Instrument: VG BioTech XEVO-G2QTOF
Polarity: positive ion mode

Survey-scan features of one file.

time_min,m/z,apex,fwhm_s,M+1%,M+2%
1.18,150.975,1.2e2,4,-,-
1.18,143.958,1.2e2,4,-,-
1.21,96.961,1.2e2,4,-,-
1.21,140.997,1.1e2,4,-,-
1.21,128.068,2.0e2,3,-,-
1.21,142.121,1.2e2,4,-,-
1.21,114.973,1.2e2,3,-,-
1.22,113.963,3.4e2,8,-,-
1.22,72.083,1.6e2,4,-,-
1.23,201.959,2.4e2,4,-,-
1.23,379.974,1.6e2,4,-,-
1.23,162.076,1.2e2,3,-,-
1.24,264.958,2.2e2,2,-,-
1.24,381.081,1.9e2,3,-,-
1.24,223.062,1.4e2,7,-,-
1.24,189.033,2.4e2,3,-,-
1.24,140.993,1.7e2,3,-,-
1.24,110.009,1.2e2,3,-,-
1.24,263.026,1.1e2,3,-,-
1.26,101.024,2.5e2,4,-,-
1.26,245.946,2.0e2,6,-,-
1.26,303.991,1.4e2,8,-,-
1.26,130.021,2.5e2,4,-,-
1.26,263.014,2.1e2,2,-,-
1.26,153.129,1.4e2,7,-,-
1.27,277.031,3.7e2,6,-,-
1.27,409.016,2.1e2,4,-,-
1.27,284.136,1.9e2,5,-,-
1.27,391.965,1.6e2,4,-,-
1.28,160.060,3.3e2,4,-,-
1.28,140.006,2.8e2,6,-,-
1.28,127.040,2.0e2,12,-,-
1.28,343.907,1.7e2,11,-,-
1.28,143.030,1.4e2,10,-,-
1.29,160.098,2.2e2,3,-,-
1.29,215.017,1.5e2,5,-,-
1.29,235.006,1.3e2,5,-,-
1.30,287.979,1.6e2,11,-,-
1.30,451.990,1.5e2,9,-,-
1.30,68.996,1.4e2,12,-,-
1.31,291.954,2.9e2,6,-,-
1.31,335.978,2.8e2,4,-,-
1.31,440.978,1.9e2,4,-,-
1.31,231.997,1.3e2,7,-,-
1.31,161.962,1.3e2,6,-,-
1.31,130.046,1.2e2,9,-,-
1.35,141.953,1.6e2,8,-,-
1.35,245.950,1.5e2,8,-,-
1.35,131.021,1.3e2,7,-,-
1.36,291.949,3.4e2,10,-,-
1.36,104.052,1.5e2,7,-,-
1.36,172.973,1.4e2,10,-,-
1.36,220.115,1.1e2,5,-,-
1.38,391.987,2.1e2,12,-,-
1.38,347.985,1.4e2,7,-,-
1.39,340.082,2.6e2,8,-,-
1.39,509.038,1.5e2,7,-,-
1.40,346.045,1.8e2,3,-,-
1.40,251.068,1.7e2,9,-,-
1.40,509.048,1.3e2,6,-,-
1.40,172.012,1.2e2,8,-,-
1.42,187.940,1.8e2,13,-,-
1.42,682.911,1.5e2,10,-,-
1.42,173.960,1.3e2,11,-,-
1.43,245.946,1.1e2,9,-,-
1.44,140.000,1.6e2,3,-,-
1.44,284.134,1.4e2,7,-,-
1.45,212.007,2.4e2,7,-,-
1.45,264.959,1.8e2,11,-,-
1.45,435.988,1.2e2,8,-,-
1.49,407.031,3.0e2,12,-,-
1.49,210.059,2.8e2,6,-,-
1.49,347.972,1.9e2,10,-,-
1.49,160.093,1.7e2,6,-,-
1.49,287.984,1.6e2,9,-,-
1.50,148.061,2.7e2,9,-,-
1.50,435.981,2.2e2,9,-,-
1.50,190.106,1.8e2,7,-,-
1.50,439.992,1.6e2,4,-,-
1.52,68.999,2.3e2,6,-,-
1.52,332.562,1.4e2,5,-,-
1.52,144.100,1.4e2,9,-,-
1.52,123.053,1.2e2,4,-,-
1.53,289.975,2.4e2,5,-,-
1.53,113.964,2.0e2,5,-,-
1.55,287.972,1.6e2,3,-,-
1.56,202.955,2.8e2,14,-,-
1.57,140.008,1.9e2,5,-,-
1.57,381.082,1.6e2,5,-,-
1.57,201.958,2.9e2,6,-,-
1.58,123.057,1.7e2,4,-,-
1.58,242.070,1.2e2,5,-,-
1.61,172.061,3.4e2,3,-,-
1.61,256.127,1.6e2,4,-,-
1.61,409.033,1.5e2,3,-,-
1.61,332.558,1.2e2,4,-,-
1.62,130.010,1.6e2,1,-,-
1.62,277.030,1.3e2,9,-,-
1.63,287.981,1.2e2,3,-,-
1.63,215.014,1.4e2,2,-,-
1.63,121.059,1.1e2,2,-,-
1.64,230.995,1.6e2,2,-,-
1.64,182.987,1.2e2,4,-,-
1.64,393.986,3.2e2,1,-,-
1.64,223.065,1.5e2,2,-,-
1.65,184.977,1.2e2,2,-,-
1.65,157.999,1.4e2,2,-,-
1.65,228.967,1.5e2,3,-,-
1.65,175.026,1.3e2,1,-,-
1.66,437.965,1.8e2,2,-,-
1.66,135.945,1.8e2,1,-,-
1.66,186.954,1.3e2,2,-,-
1.66,145.929,1.1e2,2,-,-
1.66,143.958,2.0e2,3,-,-
1.66,98.983,1.4e2,2,-,-
1.67,189.038,1.5e2,1,-,-
1.67,186.998,1.1e2,2,-,-
1.67,127.038,1.7e2,1,-,-
1.67,277.032,1.2e2,1,-,-
1.67,242.984,1.1e2,1,-,-
1.67,263.960,1.8e2,3,-,-
1.68,158.002,2.7e2,2,-,-
1.68,393.979,2.2e2,2,-,-
1.68,136.072,1.7e2,2,-,-
1.68,287.988,1.4e2,1,-,-
1.68,145.953,1.7e2,1,-,-
1.69,335.933,1.4e2,2,-,-
1.69,159.969,1.2e2,1,-,-
1.69,160.098,1.7e2,1,-,-
1.69,154.965,1.1e2,3,-,-
1.70,186.956,2.4e2,4,-,-
1.70,135.945,1.5e2,3,-,-
1.70,156.964,1.2e2,4,-,-
1.70,184.986,1.8e2,1,-,-
1.70,277.027,1.1e2,2,-,-
1.70,182.960,1.1e2,3,-,-
1.71,335.944,3.5e2,1,-,-
1.71,172.060,2.8e2,2,-,-
1.71,186.111,1.7e2,2,-,-
1.71,393.983,1.5e2,1,-,-
1.71,241.153,1.4e2,1,-,-
1.71,111.008,2.7e2,3,-,-
1.71,140.994,2.1e2,1,-,-
1.71,98.985,1.9e2,4,-,-
1.71,291.952,1.8e2,7,-,-
1.71,121.064,1.8e2,3,-,-
1.72,147.028,2.4e2,1,-,-
1.72,113.967,1.8e2,2,-,-
1.72,182.982,1.6e2,3,-,-
1.72,149.930,1.3e2,2,-,-
1.72,130.006,1.9e2,1,-,-
1.72,114.969,1.4e2,2,-,-
1.72,148.060,3.6e2,3,-,-
1.73,102.054,1.4e2,2,-,-
1.73,186.107,1.4e2,1,-,-
1.73,160.098,1.3e2,2,-,-
1.74,198.150,1.5e2,2,-,-
1.74,96.960,1.2e2,3,-,-
1.74,130.007,2.5e2,1,-,-
1.74,230.984,2.5e2,4,-,-
1.74,148.063,2.4e2,2,-,-
1.74,84.045,1.2e2,2,-,-
1.75,335.938,1.7e2,4,-,-
1.75,189.955,1.5e2,4,-,-
1.75,251.142,3.1e2,5,-,-
1.75,116.069,1.3e2,1,-,-
1.75,182.989,1.3e2,1,-,-
1.75,128.947,2.1e2,4,-,-
1.75,147.026,1.5e2,2,-,-
1.75,123.045,1.4e2,3,-,-
1.75,261.944,1.4e2,4,-,-
1.75,289.976,1.2e2,5,-,-
1.76,308.083,2.9e2,4,-,-
1.76,171.995,1.3e2,2,-,-
1.76,241.158,3.2e2,5,-,-
1.76,319.984,1.4e2,5,-,-
1.76,159.966,1.4e2,3,-,-
1.77,158.006,2.7e2,6,-,-
1.77,242.064,1.9e2,5,-,-
1.77,188.998,1.8e2,4,-,-
1.77,183.081,1.7e2,4,-,-
1.77,140.993,1.1e2,4,-,-
1.80,186.954,2.5e2,4,-,-
1.80,147.030,2.3e2,5,-,-
1.80,221.094,1.9e2,4,-,-
1.80,143.962,1.3e2,3,-,-
1.80,241.154,3.0e2,5,-,-
1.80,147.044,2.1e2,5,-,-
1.80,217.947,1.5e2,5,-,-
1.80,230.990,1.3e2,4,-,-
1.80,142.119,1.1e2,5,-,-
1.81,113.963,2.7e2,4,-,-
1.81,160.092,1.1e2,3,-,-
1.81,171.989,1.6e2,6,-,-
1.82,96.959,1.3e2,2,-,-
1.82,184.984,1.4e2,2,-,-
1.83,129.023,3.5e2,4,-,-
1.83,111.020,2.0e2,2,-,-
1.83,139.006,1.9e2,5,-,-
1.84,111.006,1.3e2,9,-,-
1.84,169.975,2.5e2,6,-,-
1.84,148.061,2.2e2,3,-,-
1.84,194.119,1.1e2,3,-,-
1.84,153.126,1.1e2,2,-,-
1.85,147.025,1.6e2,3,-,-
1.85,163.038,2.1e2,7,-,-
1.86,136.061,2.7e2,4,-,-
1.86,241.158,1.9e2,3,-,-
1.87,160.097,1.4e2,3,-,-
1.87,147.929,1.4e2,6,-,-
1.87,307.087,2.8e2,3,-,-
1.87,96.962,1.2e2,5,-,-
1.88,143.956,1.8e2,3,-,-
1.88,202.178,1.7e2,3,-,-
1.89,200.160,1.2e2,2,-,-
1.90,166.085,1.5e2,5,-,-
1.90,201.961,1.3e2,1,-,-
1.90,186.952,2.5e2,1,-,-
1.90,284.099,3.8e2,1,-,-
1.91,202.181,3.0e2,2,-,-
1.91,200.164,2.3e2,3,-,-
1.91,241.154,1.4e2,3,-,-
1.92,149.929,1.5e2,4,-,-
1.95,186.075,2.6e2,4,-,-
1.95,171.993,2.5e2,6,-,-
1.95,308.095,2.4e2,3,-,-
1.95,148.061,1.9e2,3,-,-
1.95,184.984,1.4e2,4,-,-
1.95,308.089,2.2e2,4,-,-
1.95,113.058,1.1e2,2,-,-
1.96,182.985,3.3e2,3,-,-
1.96,169.972,2.3e2,3,-,-
1.96,307.081,1.6e2,1,-,-
1.96,199.985,1.3e2,3,-,-
1.96,129.017,3.6e2,5,-,-
1.96,120.081,1.3e2,1,-,-
1.96,169.978,3.4e2,3,-,-
1.96,130.008,2.7e2,5,-,-
1.96,325.134,2.2e2,2,-,-
1.96,232.093,1.4e2,1,-,-
1.96,476.121,1.2e2,2,-,-
1.96,111.010,1.2e2,3,-,-
1.97,325.145,1.8e2,2,-,-
1.97,182.987,1.7e2,2,-,-
1.97,125.063,1.4e2,2,-,-
1.98,307.084,2.5e2,1,-,-
1.98,110.019,2.3e2,5,-,-
1.99,111.019,2.0e2,5,-,-
1.99,125.067,1.7e2,2,-,-
1.99,291.085,1.4e2,4,-,-
1.99,171.988,1.1e2,3,-,-
1.99,171.996,1.5e2,1,-,-
1.99,139.002,3.1e2,3,-,-
1.99,605.241,1.9e2,3,-,-
1.99,130.047,1.8e2,1,-,-
1.99,120.078,1.2e2,2,-,-
1.99,166.091,1.2e2,1,-,-
1.99,308.094,1.9e2,2,-,-
1.99,153.133,1.3e2,1,-,-
2.00,169.978,3.0e2,6,-,-
2.00,111.016,1.2e2,2,-,-
2.00,163.037,2.6e2,3,-,-
2.00,203.081,2.1e2,3,-,-
2.00,147.029,1.2e2,2,-,-
2.01,209.091,1.3e2,1,-,-
2.01,199.990,1.5e2,1,-,-
2.01,113.964,2.3e2,6,-,-
2.01,221.093,1.6e2,4,-,-
2.01,242.981,1.2e2,2,-,-
2.02,154.989,1.5e2,5,-,-
2.02,96.960,1.2e2,1,-,-
2.03,169.975,2.4e2,2,-,-
2.03,184.987,1.6e2,1,-,-
2.03,175.086,1.5e2,2,-,-
2.03,209.088,2.7e2,1,-,-
2.03,125.063,1.7e2,2,-,-
2.03,371.151,1.2e2,3,-,-
2.04,152.080,2.0e2,1,-,-
2.04,163.087,1.8e2,2,-,-
2.04,306.100,2.6e2,3,-,-
2.04,171.993,2.2e2,7,-,-
2.04,153.039,1.8e2,3,-,-
2.05,371.139,1.9e2,3,-,-
2.06,476.119,1.6e2,1,-,-
2.06,139.004,2.2e2,2,-,-
2.06,157.014,1.6e2,4,-,-
2.06,156.965,1.2e2,1,-,-
2.07,303.080,2.8e2,3,-,-
2.07,154.966,1.1e2,5,-,-
2.07,111.019,2.8e2,5,-,-
2.07,606.242,1.7e2,2,-,-
2.08,166.085,3.1e2,11,-,-
2.08,209.092,2.1e2,1,-,-
2.08,159.962,1.4e2,4,-,-
2.08,130.048,1.4e2,3,-,-
2.08,186.955,3.6e2,6,-,-
2.08,120.080,2.2e2,6,-,-
2.08,113.058,1.3e2,3,-,-
2.08,89.506,1.1e2,2,-,-
2.09,125.065,1.5e2,5,-,-
2.09,308.092,2.5e2,5,-,-
2.09,251.141,1.8e2,4,-,-
2.09,98.984,1.5e2,5,-,-
2.10,606.237,3.4e2,6,-,-
2.10,210.077,2.5e2,3,-,-
2.10,182.988,2.1e2,4,-,-
2.10,154.989,1.6e2,4,-,-
2.10,111.007,1.3e2,3,-,-
2.12,209.044,1.9e2,3,-,-
2.13,147.027,1.2e2,4,-,-
2.14,182.981,2.3e2,3,-,-
2.14,171.996,1.8e2,3,-,-
2.14,181.065,3.3e2,4,-,-
2.14,225.089,1.3e2,3,-,-
2.15,102.012,1.7e2,11,-,-
2.15,458.202,1.6e2,1,-,-
2.15,540.150,1.3e2,1,-,-
2.16,88.112,2.4e2,4,-,-
2.16,467.053,1.5e2,2,-,-
2.16,350.090,2.1e2,2,-,-
2.16,605.211,1.6e2,2,-,-
2.17,426.028,1.8e2,3,-,-
2.17,139.039,1.4e2,3,-,-
2.17,606.228,2.9e2,1,38,-
2.17,147.930,1.6e2,7,-,-
2.17,193.071,2.2e2,3,-,-
2.17,177.054,1.1e2,6,-,-
2.18,193.066,2.6e2,3,-,-
2.18,143.038,1.8e2,4,-,-
2.18,467.048,1.5e2,3,-,-
2.19,169.980,2.1e2,4,-,-
2.19,356.101,1.4e2,3,-,-
2.19,153.056,1.2e2,3,-,-
2.19,181.056,1.1e2,2,-,-
2.19,113.963,2.4e2,4,-,-
2.20,171.992,3.1e2,3,-,-
2.20,232.087,1.4e2,4,-,-
2.21,112.018,1.2e2,4,-,-
2.22,250.131,2.5e2,3,-,-
2.22,123.043,2.1e2,5,-,-
2.22,130.008,2.5e2,8,-,-
2.22,125.065,2.0e2,8,-,-
2.22,154.992,1.4e2,5,-,-
2.22,427.209,1.2e2,2,-,-
2.23,232.097,2.9e2,3,-,-
2.23,265.122,1.7e2,2,-,-
2.23,139.001,1.3e2,5,-,-
2.23,193.075,1.2e2,4,-,-
2.24,141.962,1.6e2,4,-,-
2.24,153.140,1.3e2,2,-,-
2.24,169.978,2.7e2,11,-,-
2.24,193.068,2.7e2,5,-,-
2.25,605.233,2.3e2,5,-,-
2.25,209.091,2.0e2,5,-,-
2.25,184.988,1.1e2,7,-,-
2.28,103.055,2.2e2,4,-,-
2.29,121.064,2.5e2,4,-,-
2.29,199.988,2.4e2,6,-,-
2.30,186.957,3.3e2,9,-,-
2.30,128.953,2.7e2,5,-,-
2.30,190.084,2.6e2,4,-,-
2.30,184.984,1.2e2,9,-,-
2.31,279.097,1.4e2,5,-,-
2.31,190.142,1.3e2,3,-,-
2.31,202.053,1.3e2,2,-,-
2.31,335.946,1.1e2,5,-,-
2.31,130.004,1.5e2,4,-,-
2.32,129.018,2.3e2,2,-,-
2.33,308.090,1.6e2,2,-,-
2.33,157.013,1.2e2,2,-,-
2.33,171.148,1.7e2,4,-,-
2.34,159.962,1.4e2,2,-,-
2.35,278.606,2.8e2,3,-,-
2.36,188.038,3.6e2,1,-,-
2.36,605.250,1.9e2,3,47,-
2.36,130.051,1.5e2,8,-,-
2.36,148.060,1.7e2,2,-,-
2.36,199.990,2.0e2,1,-,-
2.36,169.971,2.0e2,2,-,-
2.36,129.017,1.5e2,3,-,-
2.36,227.102,1.3e2,2,-,-
2.37,130.007,2.1e2,2,-,-
2.37,154.966,1.2e2,5,-,-
2.38,129.056,1.2e2,1,-,-
2.38,171.992,2.6e2,6,-,-
2.38,96.963,1.2e2,4,-,-
2.38,158.083,1.3e2,3,-,-
2.38,113.059,1.2e2,2,-,-
2.38,139.039,1.1e2,2,-,-
2.39,279.134,1.8e2,4,-,-
2.39,113.962,2.5e2,7,-,-
2.40,89.507,1.7e2,3,-,-
2.40,102.013,1.6e2,12,-,-
2.43,169.976,2.5e2,5,-,-
2.43,184.096,2.0e2,4,-,-
2.43,266.122,1.2e2,6,-,-
2.43,155.035,1.2e2,5,-,-
2.44,158.079,2.1e2,6,-,-
2.44,258.074,1.6e2,4,-,-
2.45,709.198,1.2e2,5,-,-
